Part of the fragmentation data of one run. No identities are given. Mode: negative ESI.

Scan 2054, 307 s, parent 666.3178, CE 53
(79.958 | 100); (80.966 | 17); (91.991 | 8); (106.982 | 9); (514.283 | 16); (515.288 | 63)

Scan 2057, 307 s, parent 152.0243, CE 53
(67.002 | 16); (91.989 | 15); (108.022 | 39); (109.018 | 28); (109.025 | 100); (127.036 | 15)

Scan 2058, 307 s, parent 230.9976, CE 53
(68.996 | 100); (91.989 | 18); (107.051 | 25); (110.925 | 17); (151.041 | 26)

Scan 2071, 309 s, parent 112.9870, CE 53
(68.996 | 100)

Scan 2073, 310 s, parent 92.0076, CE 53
(58.395 | 83); (59.881 | 79); (62.454 | 68); (65.593 | 85); (66.113 | 100); (72.075 | 78)

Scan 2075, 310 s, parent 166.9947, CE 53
(68.996 | 100); (91.987 | 27); (91.993 | 61); (99.909 | 16)

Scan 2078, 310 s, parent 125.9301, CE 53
(91.993 | 100); (95.038 | 29); (98.885 | 31); (125.930 | 98)

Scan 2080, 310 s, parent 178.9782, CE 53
(65.972 | 23); (84.991 | 100); (91.991 | 44); (120.975 | 25); (144.944 | 22)

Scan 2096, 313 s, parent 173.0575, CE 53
(50.959 | 7); (58.030 | 33); (85.030 | 100); (86.970 | 7); (91.990 | 32); (111.010 | 8); (129.021 | 16); (151.147 | 8)
(155.047 | 9)

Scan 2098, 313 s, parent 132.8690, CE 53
(68.996 | 100); (71.093 | 4); (91.992 | 5); (95.974 | 5); (112.987 | 10); (132.869 | 35)

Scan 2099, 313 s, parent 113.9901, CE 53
(58.483 | 33); (62.451 | 34); (68.996 | 100); (69.999 | 91); (70.238 | 34); (76.820 | 31)

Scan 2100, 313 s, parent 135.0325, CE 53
(53.915 | 21); (65.015 | 46); (76.905 | 30); (91.992 | 40); (92.026 | 100); (99.927 | 45); (135.033 | 57)

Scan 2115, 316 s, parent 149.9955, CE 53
(50.427 | 16); (50.495 | 13); (89.555 | 16); (105.495 | 18); (106.006 | 53); (145.155 | 17); (149.996 | 100)

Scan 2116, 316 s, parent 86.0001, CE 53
(51.028 | 4); (65.741 | 4); (86.000 | 100)

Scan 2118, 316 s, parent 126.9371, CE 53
(56.963 | 8); (73.911 | 8); (73.989 | 8); (74.963 | 9); (82.947 | 100); (91.993 | 39); (111.073 | 11)

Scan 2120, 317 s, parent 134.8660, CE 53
(65.015 | 22); (89.025 | 16); (91.991 | 10); (92.027 | 32); (99.927 | 15); (101.969 | 9); (134.867 | 100)

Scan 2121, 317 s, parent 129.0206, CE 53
(56.728 | 17); (71.156 | 20); (84.944 | 100); (85.030 | 36)

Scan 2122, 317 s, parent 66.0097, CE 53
(66.010 | 100)

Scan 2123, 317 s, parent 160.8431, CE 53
(59.986 | 70); (62.162 | 68); (66.493 | 71); (69.370 | 81); (71.266 | 84); (91.991 | 100); (121.635 | 83)

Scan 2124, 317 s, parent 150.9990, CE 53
(65.999 | 19); (108.022 | 100); (126.032 | 15)

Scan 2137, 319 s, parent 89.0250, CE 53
(56.078 | 2); (63.067 | 3); (71.014 | 4); (89.025 | 100)

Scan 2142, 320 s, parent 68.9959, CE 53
(51.496 | 86); (56.804 | 100)

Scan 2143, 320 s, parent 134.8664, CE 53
(58.059 | 6); (65.015 | 13); (73.007 | 6); (76.010 | 6); (92.026 | 26); (99.927 | 9); (134.867 | 100)

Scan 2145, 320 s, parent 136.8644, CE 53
(59.907 | 26); (65.999 | 35); (87.932 | 36); (136.864 | 100)

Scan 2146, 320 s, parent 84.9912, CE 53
(58.542 | 23); (84.991 | 100)

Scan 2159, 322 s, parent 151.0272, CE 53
(54.068 | 13); (64.985 | 13); (65.999 | 29); (108.022 | 73); (151.027 | 100)

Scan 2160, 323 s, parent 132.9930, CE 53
(59.986 | 5); (68.996 | 100); (112.988 | 17)

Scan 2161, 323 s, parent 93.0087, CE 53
(64.007 | 28); (65.015 | 85); (65.999 | 33); (93.010 | 100)

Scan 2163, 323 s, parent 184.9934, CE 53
(57.001 | 20); (63.975 | 23); (68.996 | 100); (178.784 | 20)

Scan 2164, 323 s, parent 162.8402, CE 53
(60.919 | 44); (60.922 | 52); (78.027 | 45); (98.071 | 50); (118.994 | 100)

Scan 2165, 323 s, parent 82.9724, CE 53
(65.691 | 100)

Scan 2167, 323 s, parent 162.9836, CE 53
(54.427 | 89); (57.509 | 92); (70.380 | 78); (106.552 | 86); (114.749 | 100); (118.994 | 84); (134.442 | 92)

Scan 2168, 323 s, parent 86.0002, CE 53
(51.222 | 71); (54.939 | 95); (66.108 | 85); (67.114 | 100); (78.904 | 96)

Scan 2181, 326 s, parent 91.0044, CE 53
(63.937 | 100)

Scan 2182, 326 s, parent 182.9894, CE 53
(68.996 | 100); (112.987 | 26)

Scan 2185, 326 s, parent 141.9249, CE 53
(57.474 | 26); (63.444 | 28); (76.193 | 30); (99.927 | 100); (109.935 | 38); (120.468 | 29); (122.988 | 30); (130.623 | 31)

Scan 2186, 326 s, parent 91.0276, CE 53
(53.503 | 80); (57.448 | 76); (57.801 | 82); (62.770 | 83); (70.252 | 79); (70.412 | 86); (75.859 | 100); (84.526 | 96)
(89.008 | 90)

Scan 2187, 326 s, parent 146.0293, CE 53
(51.678 | 42); (53.618 | 42); (60.596 | 46); (83.049 | 57); (91.992 | 100); (92.317 | 63); (104.436 | 56); (111.934 | 62)

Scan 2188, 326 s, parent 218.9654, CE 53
(51.972 | 55); (68.996 | 100); (79.988 | 60); (91.990 | 98); (140.974 | 66)

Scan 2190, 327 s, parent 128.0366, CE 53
(52.810 | 58); (56.029 | 58); (59.027 | 54); (91.989 | 100); (101.815 | 61); (112.286 | 62)

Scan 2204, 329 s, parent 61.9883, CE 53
(61.988 | 100)

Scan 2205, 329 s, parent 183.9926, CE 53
(68.996 | 100); (69.999 | 50); (112.987 | 16); (113.990 | 23)

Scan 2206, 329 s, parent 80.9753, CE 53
(53.107 | 91); (55.784 | 88); (66.084 | 100); (68.743 | 92)

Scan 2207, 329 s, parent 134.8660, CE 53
(65.015 | 13); (89.025 | 15); (91.988 | 16); (91.994 | 25); (92.026 | 30); (99.927 | 11); (134.867 | 100)

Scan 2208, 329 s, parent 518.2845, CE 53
(79.958 | 15); (81.954 | 71); (81.962 | 12); (82.962 | 9); (83.958 | 9); (108.979 | 7); (161.091 | 7); (518.288 | 100)

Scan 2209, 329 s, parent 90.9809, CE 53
(67.179 | 72); (70.832 | 100); (74.462 | 69)

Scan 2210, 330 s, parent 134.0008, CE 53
(74.378 | 85); (76.909 | 100); (100.809 | 92); (130.623 | 87)

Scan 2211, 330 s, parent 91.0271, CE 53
(61.384 | 87); (66.703 | 97); (73.844 | 100)

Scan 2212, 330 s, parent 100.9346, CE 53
(50.968 | 84); (58.215 | 100)

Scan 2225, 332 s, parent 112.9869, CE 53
(68.996 | 100); (112.987 | 4)

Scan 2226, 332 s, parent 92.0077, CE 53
(51.589 | 79); (69.004 | 97); (83.216 | 100)

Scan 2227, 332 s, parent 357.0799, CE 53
(91.989 | 100); (91.995 | 66); (92.929 | 30); (132.904 | 27); (160.802 | 35)

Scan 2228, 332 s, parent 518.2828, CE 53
(79.958 | 18); (81.954 | 68); (82.962 | 11); (83.958 | 7); (156.881 | 7); (266.128 | 7); (313.349 | 7); (446.510 | 9)
(518.288 | 100)

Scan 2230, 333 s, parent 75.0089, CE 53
(60.143 | 25); (61.189 | 25); (67.274 | 21); (69.552 | 21); (75.009 | 100)

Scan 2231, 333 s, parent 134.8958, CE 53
(65.015 | 54); (66.010 | 41); (73.054 | 37); (84.043 | 34); (89.025 | 54); (92.027 | 100); (110.027 | 37); (134.896 | 37)

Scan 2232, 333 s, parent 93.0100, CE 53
(56.864 | 20); (64.007 | 26); (65.015 | 93); (71.290 | 20); (93.010 | 100)

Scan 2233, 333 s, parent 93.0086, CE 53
(62.036 | 20); (64.007 | 36); (65.014 | 100); (65.999 | 29); (93.010 | 84)

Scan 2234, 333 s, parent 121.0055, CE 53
(53.433 | 89); (64.902 | 96); (64.914 | 91); (75.947 | 95); (112.732 | 100)

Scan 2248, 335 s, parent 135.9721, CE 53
(50.364 | 29); (70.393 | 30); (71.126 | 34); (78.827 | 31); (91.988 | 70); (91.994 | 56); (96.710 | 34); (111.721 | 33)
(135.972 | 100)

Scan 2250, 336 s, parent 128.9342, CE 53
(77.955 | 27); (84.944 | 100); (91.995 | 29)

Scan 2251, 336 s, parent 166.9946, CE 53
(52.384 | 20); (65.795 | 23); (67.343 | 23); (68.996 | 100); (98.433 | 22); (103.159 | 26); (145.390 | 22)

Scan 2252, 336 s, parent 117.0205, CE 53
(52.457 | 17); (52.885 | 15); (66.861 | 17); (73.030 | 100); (90.011 | 19); (99.927 | 23); (108.317 | 21)

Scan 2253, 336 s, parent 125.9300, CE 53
(77.097 | 22); (91.992 | 100); (102.100 | 23); (117.929 | 22); (125.931 | 80)

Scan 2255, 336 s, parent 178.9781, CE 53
(51.419 | 19); (61.950 | 22); (68.766 | 23); (78.746 | 23); (84.991 | 100); (122.159 | 29)

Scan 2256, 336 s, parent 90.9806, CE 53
(51.422 | 69); (55.125 | 100); (55.791 | 70); (56.316 | 67); (71.577 | 78); (75.309 | 79); (89.399 | 77)

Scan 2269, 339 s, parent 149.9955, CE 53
(52.383 | 19); (56.499 | 21); (91.992 | 100); (106.006 | 66); (139.655 | 22); (149.996 | 89)

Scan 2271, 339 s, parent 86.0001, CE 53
(52.427 | 8); (60.098 | 8); (69.098 | 10); (72.842 | 10); (76.078 | 9); (77.821 | 9); (86.000 | 100)

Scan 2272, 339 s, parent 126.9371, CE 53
(53.938 | 12); (82.946 | 100); (114.900 | 17)

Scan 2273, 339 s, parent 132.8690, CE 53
(68.996 | 100); (82.096 | 6); (89.085 | 7); (112.987 | 21); (132.869 | 57)

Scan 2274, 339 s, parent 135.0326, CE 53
(65.014 | 43); (68.890 | 24); (91.992 | 54); (92.026 | 100); (99.927 | 28); (135.033 | 61)

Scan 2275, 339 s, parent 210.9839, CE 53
(73.058 | 85); (75.613 | 78); (91.991 | 98); (103.360 | 100); (134.370 | 82); (156.024 | 92); (162.305 | 93)

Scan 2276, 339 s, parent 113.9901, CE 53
(52.508 | 36); (68.996 | 100); (69.999 | 83); (94.053 | 39); (100.619 | 40); (104.152 | 41)

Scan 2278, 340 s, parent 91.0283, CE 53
(53.854 | 100); (60.340 | 87)

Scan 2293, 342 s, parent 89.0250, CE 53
(54.576 | 3); (54.831 | 3); (59.574 | 2); (62.713 | 3); (71.014 | 3); (82.815 | 4); (85.541 | 4); (89.025 | 100)

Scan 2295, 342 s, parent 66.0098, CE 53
(55.031 | 1); (66.010 | 100)

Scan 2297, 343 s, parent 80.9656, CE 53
(56.469 | 12); (64.783 | 10); (80.966 | 100)

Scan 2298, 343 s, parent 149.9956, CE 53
(51.606 | 84); (54.307 | 74); (60.841 | 85); (61.725 | 71); (69.893 | 87); (104.735 | 100); (106.818 | 96)

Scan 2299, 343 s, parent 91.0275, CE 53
(57.188 | 69); (58.065 | 100); (58.360 | 82); (63.963 | 67); (68.931 | 84); (88.305 | 99)

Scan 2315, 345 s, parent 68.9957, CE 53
(50.826 | 81); (51.236 | 83); (51.935 | 82); (52.177 | 100); (61.510 | 87)

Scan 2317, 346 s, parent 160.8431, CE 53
(60.047 | 14); (66.894 | 14); (91.994 | 46); (141.875 | 16); (160.843 | 100)

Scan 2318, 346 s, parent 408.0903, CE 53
(81.971 | 38); (87.102 | 54); (91.991 | 100); (92.024 | 43); (102.086 | 45); (259.069 | 54); (318.925 | 49); (408.092 | 92)

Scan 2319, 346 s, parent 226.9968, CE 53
(57.943 | 58); (91.992 | 100); (114.885 | 58); (173.213 | 75); (174.199 | 68)

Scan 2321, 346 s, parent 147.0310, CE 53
(65.962 | 32); (91.988 | 86); (91.994 | 100); (98.073 | 32); (129.021 | 48)

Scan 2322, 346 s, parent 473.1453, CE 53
(91.993 | 100); (93.065 | 27); (107.052 | 52); (209.141 | 34); (253.124 | 41); (264.737 | 30); (270.235 | 29); (270.265 | 37)
(304.092 | 30); (313.004 | 36); (345.860 | 38); (473.148 | 75)

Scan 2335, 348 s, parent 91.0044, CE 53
(50.221 | 69); (59.298 | 86); (89.086 | 100)

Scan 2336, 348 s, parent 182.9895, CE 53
(68.996 | 100); (112.987 | 27)

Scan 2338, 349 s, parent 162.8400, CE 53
(59.895 | 13); (77.108 | 15); (91.990 | 17); (118.993 | 20); (154.136 | 17); (162.841 | 100)

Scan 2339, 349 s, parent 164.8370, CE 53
(54.144 | 58); (57.933 | 68); (61.350 | 69); (66.209 | 69); (74.713 | 63); (88.357 | 64); (97.170 | 71); (98.017 | 75)
(144.603 | 72); (154.420 | 69); (164.838 | 100)

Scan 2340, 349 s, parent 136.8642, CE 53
(60.911 | 13); (65.999 | 24); (109.066 | 17); (136.864 | 100)

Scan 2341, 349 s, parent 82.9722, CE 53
(50.568 | 69); (51.189 | 85); (60.666 | 72); (63.630 | 100)

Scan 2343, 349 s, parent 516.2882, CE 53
(79.958 | 56); (80.966 | 9); (81.954 | 56); (81.962 | 10); (82.961 | 12); (84.105 | 4); (91.988 | 5); (91.993 | 6)
(108.978 | 7); (124.009 | 6); (131.021 | 4); (402.121 | 5); (480.486 | 4); (516.285 | 100)

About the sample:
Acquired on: Thermo Q Exactive Orbitrap
Study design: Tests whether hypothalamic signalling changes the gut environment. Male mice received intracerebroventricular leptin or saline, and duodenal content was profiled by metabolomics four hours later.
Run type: pooled QC
Sample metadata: chromatography: HILIC; Merck SeQuant ZIC-HILIC (150 x 2.1 mm, 5 µm); material: Duodenum
Title: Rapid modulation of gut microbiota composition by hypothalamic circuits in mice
